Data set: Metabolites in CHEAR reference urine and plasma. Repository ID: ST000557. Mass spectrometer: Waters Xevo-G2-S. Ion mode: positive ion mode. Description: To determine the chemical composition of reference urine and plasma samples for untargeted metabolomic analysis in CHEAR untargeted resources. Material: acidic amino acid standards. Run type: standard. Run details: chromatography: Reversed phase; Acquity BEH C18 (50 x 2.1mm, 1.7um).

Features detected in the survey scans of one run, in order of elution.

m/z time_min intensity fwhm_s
345.079 6.46 7.2e2 7
195.543 6.46 4.9e2 7
255.006 6.46 4.8e2 18
706.146 6.46 4.3e2 4
503.119 6.46 3.0e2 10
130.160 6.46 2.8e2 7
354.603 6.48 1.1e3 7
271.041 6.48 9.2e2 7
751.131 6.48 9.0e2 7
271.001 6.48 7.1e2 12
174.956 6.48 7.0e2 24
186.980 6.48 6.5e2 7
413.091 6.48 4.9e2 13
273.021 6.48 4.6e2 8
292.016 6.48 3.7e2 18
255.028 6.48 2.9e2 5
693.121 6.49 1.1e3 4
139.018 6.49 7.5e2 8
311.992 6.49 4.6e2 6
130.065 6.49 2.9e2 9
729.070 6.51 8.3e2 11
730.075 6.51 7.5e2 5
710.091 6.51 5.4e2 7
104.107 6.51 5.2e2 18
753.073 6.51 4.1e2 9
171.097 6.51 3.2e2 16
141.961 6.53 9.6e2 6
112.024 6.53 9.3e2 8
254.080 6.53 8.7e2 14
184.993 6.53 8.0e2 8
146.975 6.53 7.6e2 18
131.536 6.53 7.1e2 25
585.229 6.53 6.0e2 5
321.084 6.53 5.9e2 7
238.045 6.53 5.0e2 9
186.968 6.53 4.9e2 12
133.064 6.55 8.6e2 18
557.027 6.55 6.7e2 11
371.089 6.55 5.2e2 6
123.054 6.55 3.2e2 6
280.100 6.57 9.5e2 6
186.543 6.57 8.8e2 9
81.522 6.57 7.0e2 19
585.039 6.57 5.4e2 8
347.064 6.58 9.3e2 6
239.066 6.58 7.3e2 18
251.086 6.58 5.5e2 16
393.554 6.58 5.3e2 13
156.076 6.58 4.4e2 8
472.103 6.58 3.9e2 13
151.032 6.58 2.9e2 11
254.048 6.58 2.7e2 9
102.536 6.60 8.2e2 6
172.960 6.60 7.3e2 13
97.993 6.60 7.0e2 43
128.060 6.60 6.3e2 13
708.080 6.60 5.9e2 10
230.143 6.60 5.1e2 18
413.076 6.60 4.8e2 9
271.005 6.60 4.3e2 8
773.095 6.60 3.1e2 11
278.885 6.60 2.5e2 9
140.996 6.60 2.3e2 7
253.086 6.62 1.1e3 4
329.986 6.62 3.9e2 14
111.016 6.63 1.1e3 13
158.001 6.63 7.6e2 11
172.104 6.63 6.1e2 12
290.040 6.63 5.7e2 8
274.270 6.63 4.9e2 8
184.034 6.63 3.4e2 15
266.209 6.65 1.1e3 9
158.968 6.65 9.0e2 3
195.543 6.65 5.9e2 14
197.106 6.65 3.2e2 8
221.019 6.67 1.1e3 11
413.084 6.67 6.8e2 16
319.153 6.67 2.8e2 7
172.954 6.68 1.1e3 7
436.022 6.68 1.0e3 5
131.532 6.68 6.7e2 19
110.523 6.68 5.1e2 8
111.039 6.68 4.6e2 10
523.095 6.68 4.1e2 21
108.067 6.68 4.0e2 7
585.052 6.68 4.0e2 10
569.093 6.68 3.8e2 12
354.545 6.70 6.9e2 4
171.150 6.70 6.1e2 29
501.093 6.72 1.1e3 17
267.170 6.72 1.1e3 6
226.954 6.72 7.1e2 20
337.113 6.72 6.7e2 8
530.002 6.72 6.0e2 7
267.186 6.72 5.0e2 7
178.138 6.72 4.8e2 10
130.160 6.72 3.2e2 11
111.521 6.72 3.2e2 16
436.033 6.73 9.0e2 9
709.110 6.73 7.3e2 7
